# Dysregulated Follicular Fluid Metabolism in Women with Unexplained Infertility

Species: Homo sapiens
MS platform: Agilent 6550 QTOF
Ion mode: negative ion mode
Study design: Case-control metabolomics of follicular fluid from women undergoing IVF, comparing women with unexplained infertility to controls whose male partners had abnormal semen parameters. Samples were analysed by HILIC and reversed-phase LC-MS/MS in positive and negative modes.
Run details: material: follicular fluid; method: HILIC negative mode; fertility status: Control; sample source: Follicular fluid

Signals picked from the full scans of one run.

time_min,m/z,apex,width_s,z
22.46,619.001,7.5e2,13,-
22.50,508.040,1.3e3,42,-
22.50,995.024,1.0e3,44,-
22.50,714.999,8.3e2,15,-
22.50,678.997,7.8e2,24,-
22.50,401.125,7.7e2,15,-
22.52,951.020,1.1e3,78,-
22.52,361.095,9.6e2,42,-
22.52,489.153,7.9e2,33,-
22.52,584.996,7.8e2,30,-
22.52,525.247,7.0e2,16,-
22.52,804.998,6.8e2,17,-
22.52,468.997,6.2e2,13,-
22.56,492.996,8.7e2,20,-
22.56,831.012,8.0e2,20,-
22.56,502.991,7.6e2,19,-
22.56,277.046,7.0e2,19,-
22.56,954.030,6.8e2,20,-
22.56,514.997,6.6e2,28,-
22.60,190.952,9.4e2,25,-
22.60,913.012,9.1e2,37,-
22.60,667.007,8.7e2,30,-
22.60,470.983,8.6e2,21,-
22.60,691.007,8.5e2,54,-
22.60,901.004,8.3e2,21,-
22.60,356.991,7.7e2,12,-
22.60,593.008,7.5e2,24,-
22.60,328.983,7.2e2,19,-
22.60,327.012,7.2e2,15,-
22.60,976.020,6.2e2,20,-
22.66,330.075,8.7e2,19,-
22.66,256.981,8.5e2,27,-
22.66,681.005,8.0e2,39,-
22.66,436.991,6.9e2,20,-
22.66,318.978,6.1e2,17,-
22.66,571.009,6.1e2,21,-
22.67,331.085,1.3e3,23,-
22.67,611.002,8.6e2,30,-
22.67,217.021,7.8e2,20,-
22.67,747.005,7.7e2,32,-
22.67,731.002,7.7e2,16,-
22.67,564.990,7.5e2,22,-
22.67,582.991,6.7e2,21,-
22.67,146.020,6.7e2,16,-
22.71,799.022,8.9e2,13,-
22.71,639.006,8.2e2,22,-
22.73,496.994,8.1e2,60,-
22.77,518.993,8.3e2,11,-
22.77,591.002,6.9e2,15,-
22.83,899.014,8.4e2,63,-
22.83,440.997,7.0e2,18,-
22.85,350.118,8.4e2,12,-
22.85,532.994,6.7e2,12,-
22.86,532.917,6.4e2,17,-
